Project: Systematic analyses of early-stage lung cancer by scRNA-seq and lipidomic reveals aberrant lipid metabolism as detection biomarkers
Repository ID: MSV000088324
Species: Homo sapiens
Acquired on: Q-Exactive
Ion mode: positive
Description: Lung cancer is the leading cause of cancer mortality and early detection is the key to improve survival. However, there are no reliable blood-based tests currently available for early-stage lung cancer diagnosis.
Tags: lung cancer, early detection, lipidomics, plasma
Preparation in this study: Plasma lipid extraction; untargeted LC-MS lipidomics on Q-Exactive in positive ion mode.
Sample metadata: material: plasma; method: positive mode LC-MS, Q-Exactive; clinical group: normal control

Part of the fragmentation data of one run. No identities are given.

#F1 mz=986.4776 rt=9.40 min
# mz, Relative
71.074, 0.02
86.097, 0.21
125.000, 0.13
184.074, 1.00
185.077, 0.07

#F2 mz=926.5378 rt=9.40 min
# mz, Relative
71.074, 0.04
86.097, 0.32
91.928, 0.04
91.935, 0.03
125.000, 0.11
146.982, 0.10
184.074, 1.00
185.077, 0.07
671.524, 0.29
672.526, 0.10
867.473, 0.07
868.478, 0.04
926.545, 0.35

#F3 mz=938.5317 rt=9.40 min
# mz, Relative
71.074, 0.03
86.097, 0.28
104.107, 0.02
125.000, 0.11
146.982, 0.06
184.074, 1.00
185.078, 0.05
681.511, 0.06
682.513, 0.05
683.522, 0.06
684.523, 0.03
879.458, 0.05
938.530, 0.18

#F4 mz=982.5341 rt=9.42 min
# mz, Relative
71.074, 0.02
86.097, 0.23
125.000, 0.13
184.074, 1.00
185.077, 0.05
198.090, 0.02
914.529, 0.02
946.557, 0.04
982.542, 0.13

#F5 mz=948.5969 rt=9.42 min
# mz, Relative
86.097, 0.20
125.000, 0.10
184.074, 1.00
185.077, 0.03
198.090, 0.02
890.545, 0.17
891.547, 0.06

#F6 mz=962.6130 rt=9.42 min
# mz, Relative
86.097, 0.20
91.933, 0.03
125.000, 0.10
184.074, 1.00
185.077, 0.04
904.560, 0.20
905.561, 0.06

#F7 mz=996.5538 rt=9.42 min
# mz, Relative
71.074, 0.02
86.097, 0.22
91.934, 0.02
125.000, 0.12
184.074, 1.00
185.077, 0.05
198.090, 0.03
960.559, 0.02
996.559, 0.11

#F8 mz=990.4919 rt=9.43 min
# mz, Relative
71.074, 0.02
86.097, 0.24
98.985, 0.02
104.108, 0.02
125.000, 0.13
184.074, 1.00
185.077, 0.07
990.491, 0.13

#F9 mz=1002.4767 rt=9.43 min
# mz, Relative
71.074, 0.03
86.097, 0.25
91.933, 0.03
98.985, 0.02
125.000, 0.14
184.074, 1.00
185.077, 0.06
711.521, 0.04
966.538, 0.04
1002.485, 0.16

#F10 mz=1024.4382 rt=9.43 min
# mz, Relative
71.074, 0.05
86.097, 0.32
98.985, 0.03
125.000, 0.17
184.074, 1.00
185.077, 0.09
198.089, 0.04
1024.437, 0.27

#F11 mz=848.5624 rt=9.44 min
# mz, Relative
59.061, 0.02
60.082, 0.03
86.097, 0.18
125.000, 0.10
184.074, 1.00
185.077, 0.05
848.557, 0.07

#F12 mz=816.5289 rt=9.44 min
# mz, Relative
60.082, 0.04
86.097, 0.22
91.930, 0.02
125.000, 0.11
184.074, 1.00
185.077, 0.08
186.078, 0.02
780.552, 0.03
816.534, 0.08

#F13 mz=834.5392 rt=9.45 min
# mz, Relative
59.061, 0.03
60.081, 0.03
86.097, 0.25
91.931, 0.06
125.000, 0.07
146.982, 0.09
184.074, 1.00
185.077, 0.03
615.496, 0.15
616.501, 0.05
775.459, 0.03
784.581, 0.03
802.594, 0.02
834.531, 0.12

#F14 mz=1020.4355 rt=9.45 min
# mz, Relative
71.074, 0.03
86.097, 0.31
91.932, 0.04
98.985, 0.02
125.000, 0.16
139.016, 0.02
184.074, 1.00
185.077, 0.06
198.089, 0.07
1020.443, 0.31

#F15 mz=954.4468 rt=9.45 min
# mz, Relative
71.074, 0.02
86.097, 0.26
91.930, 0.03
125.000, 0.12
184.074, 1.00
185.078, 0.07
198.089, 0.05
918.472, 0.03
954.454, 0.14

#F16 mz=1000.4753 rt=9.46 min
# mz, Relative
71.074, 0.02
86.097, 0.24
91.934, 0.02
104.107, 0.02
125.000, 0.15
184.074, 1.00
185.077, 0.07
198.089, 0.02

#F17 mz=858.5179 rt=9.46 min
# mz, Relative
60.082, 0.04
71.074, 0.02
86.097, 0.24
125.000, 0.11
184.074, 1.00
185.077, 0.03
198.089, 0.07
858.518, 0.19

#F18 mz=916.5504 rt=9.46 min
# mz, Relative
86.097, 0.20
125.000, 0.12
184.074, 1.00
185.077, 0.05
916.551, 0.13

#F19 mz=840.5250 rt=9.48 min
# mz, Relative
59.061, 0.04
60.082, 0.05
86.097, 0.21
91.932, 0.09
125.000, 0.12
184.074, 1.00
185.077, 0.04
341.305, 0.05
342.308, 0.05

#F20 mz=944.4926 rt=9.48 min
# mz, Relative
86.097, 0.20
125.000, 0.12
184.074, 1.00
185.078, 0.06
944.490, 0.05

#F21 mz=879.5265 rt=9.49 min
# mz, Relative
86.097, 0.20
91.932, 0.08
125.000, 0.08
184.074, 1.00
185.077, 0.05
341.306, 0.03
625.482, 0.03
879.528, 0.15

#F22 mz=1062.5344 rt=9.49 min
# mz, Relative
86.097, 0.23
98.985, 0.03
104.108, 0.03
125.000, 0.15
184.074, 1.00
185.077, 0.05
198.090, 0.02
1062.534, 0.21

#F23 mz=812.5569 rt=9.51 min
# mz, Relative
60.082, 0.03
86.097, 0.18
125.000, 0.09
184.074, 1.00
185.077, 0.03
812.557, 0.11

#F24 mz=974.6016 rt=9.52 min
# mz, Relative
71.074, 0.02
86.097, 0.21
91.930, 0.03
125.000, 0.11
184.074, 1.00
185.077, 0.06
915.548, 0.02
916.553, 0.14
917.557, 0.04

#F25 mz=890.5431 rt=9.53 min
# mz, Relative
86.097, 0.20
125.000, 0.11
184.074, 1.00
185.077, 0.03
890.545, 0.13

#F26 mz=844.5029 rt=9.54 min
# mz, Relative
60.082, 0.04
86.097, 0.19
125.000, 0.10
184.074, 1.00
185.077, 0.04
503.156, 0.02
844.504, 0.09

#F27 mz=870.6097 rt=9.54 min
# mz, Relative
86.097, 0.19
91.930, 0.04
125.000, 0.08
146.982, 0.03
184.074, 1.00
185.078, 0.04
651.495, 0.03
812.559, 0.15
813.557, 0.05

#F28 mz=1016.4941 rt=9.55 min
# mz, Relative
71.074, 0.02
86.097, 0.27
91.931, 0.06
125.000, 0.13
184.074, 1.00
185.077, 0.05
198.089, 0.04
1016.495, 0.18

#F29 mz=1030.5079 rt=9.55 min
# mz, Relative
86.097, 0.26
91.928, 0.04
125.000, 0.14
184.074, 1.00
185.078, 0.05
198.090, 0.03
1030.507, 0.25

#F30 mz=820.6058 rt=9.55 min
# mz, Relative
60.082, 0.04
86.097, 0.22
125.000, 0.11
184.074, 1.00
185.078, 0.07
341.304, 0.03
756.552, 0.04
788.579, 0.04

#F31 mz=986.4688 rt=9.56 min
# mz, Relative
71.074, 0.02
86.097, 0.22
98.985, 0.02
125.000, 0.13
184.074, 1.00
185.077, 0.07

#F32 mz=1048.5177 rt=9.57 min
# mz, Relative
86.097, 0.24
98.985, 0.03
104.107, 0.02
125.000, 0.16
184.074, 1.00
185.077, 0.07
1048.521, 0.22

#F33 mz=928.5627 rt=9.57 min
# mz, Relative
71.074, 0.03
86.097, 0.29
91.929, 0.05
125.000, 0.12
146.982, 0.05
184.074, 1.00
185.077, 0.06
671.519, 0.06
672.521, 0.04
869.433, 0.05
928.549, 0.18

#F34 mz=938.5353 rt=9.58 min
# mz, Relative
71.074, 0.04
86.097, 0.32
91.929, 0.05
125.000, 0.13
146.982, 0.05
184.074, 1.00
185.077, 0.06
681.508, 0.05
683.524, 0.10
684.527, 0.03
879.454, 0.03
902.555, 0.04
938.531, 0.19

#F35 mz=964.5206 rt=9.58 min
# mz, Relative
86.097, 0.22
125.000, 0.12
184.074, 1.00
185.077, 0.07
905.558, 0.03
906.564, 0.10
964.528, 0.10

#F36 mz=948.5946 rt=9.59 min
# mz, Relative
86.097, 0.18
125.000, 0.11
184.074, 1.00
185.077, 0.04
890.545, 0.23
891.548, 0.09

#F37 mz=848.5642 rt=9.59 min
# mz, Relative
60.082, 0.03
86.097, 0.20
125.000, 0.11
146.982, 0.02
184.074, 1.00
185.077, 0.07
780.556, 0.02

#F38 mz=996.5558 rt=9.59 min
# mz, Relative
71.074, 0.02
86.097, 0.22
125.000, 0.13
184.074, 1.00
185.078, 0.04
198.089, 0.02
960.554, 0.02
996.554, 0.10

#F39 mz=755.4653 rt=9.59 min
# mz, Relative
59.061, 1.00
88.113, 0.03
91.932, 0.17
184.074, 0.20

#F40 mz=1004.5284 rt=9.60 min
# mz, Relative
86.097, 0.30
91.932, 0.04
125.000, 0.16
184.074, 1.00
185.077, 0.07
711.516, 0.03
712.517, 0.03
713.528, 0.08
945.441, 0.03
968.521, 0.03
1004.524, 0.15

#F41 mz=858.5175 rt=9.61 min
# mz, Relative
60.082, 0.04
86.097, 0.24
125.000, 0.11
184.074, 1.00
185.077, 0.03
198.089, 0.05
858.519, 0.16

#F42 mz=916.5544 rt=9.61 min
# mz, Relative
86.097, 0.21
125.000, 0.10
184.074, 1.00
185.077, 0.03
916.553, 0.11

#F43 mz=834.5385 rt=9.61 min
# mz, Relative
59.061, 0.04
60.081, 0.03
71.074, 0.04
81.071, 0.03
86.097, 0.37
91.931, 0.09
95.086, 0.04
104.108, 0.03
125.000, 0.10
146.982, 0.19
184.074, 1.00
185.077, 0.03
615.496, 0.38
616.501, 0.12
739.489, 0.04
775.464, 0.11
784.581, 0.03
834.540, 0.33

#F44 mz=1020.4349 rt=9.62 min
# mz, Relative
71.074, 0.03
86.097, 0.28
91.933, 0.04
98.985, 0.02
125.000, 0.16
139.016, 0.03
184.074, 1.00
185.077, 0.05
198.089, 0.06
1020.440, 0.27

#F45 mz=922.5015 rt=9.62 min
# mz, Relative
86.097, 0.19
125.000, 0.12
184.074, 1.00
185.077, 0.08
922.511, 0.08

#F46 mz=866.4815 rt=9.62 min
# mz, Relative
71.073, 0.03
86.097, 0.32
91.931, 0.16
125.000, 0.09
146.982, 0.16
184.074, 1.00
185.077, 0.10
611.465, 0.13
612.471, 0.05
647.441, 0.02
807.405, 0.07
866.478, 0.22

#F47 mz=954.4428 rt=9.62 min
# mz, Relative
71.074, 0.03
86.097, 0.26
87.100, 0.03
91.931, 0.05
125.000, 0.14
184.074, 1.00
185.077, 0.07
198.089, 0.05
895.542, 0.02
918.479, 0.02
954.453, 0.14

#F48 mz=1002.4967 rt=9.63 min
# mz, Relative
71.074, 0.03
86.097, 0.26
125.000, 0.15
184.074, 1.00
185.077, 0.08
198.090, 0.03
966.543, 0.03
1002.502, 0.15

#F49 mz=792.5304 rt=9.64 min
# mz, Relative
59.061, 0.02
60.082, 0.04
86.097, 0.27
91.930, 0.04
104.107, 0.02
125.000, 0.11
184.074, 1.00
185.077, 0.03
792.530, 0.19

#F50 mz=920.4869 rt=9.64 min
# mz, Relative
86.097, 0.19
125.000, 0.11
184.074, 1.00
185.077, 0.07

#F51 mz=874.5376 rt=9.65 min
# mz, Relative
86.097, 0.19
91.933, 0.03
125.000, 0.10
184.074, 1.00
185.077, 0.08
874.537, 0.08
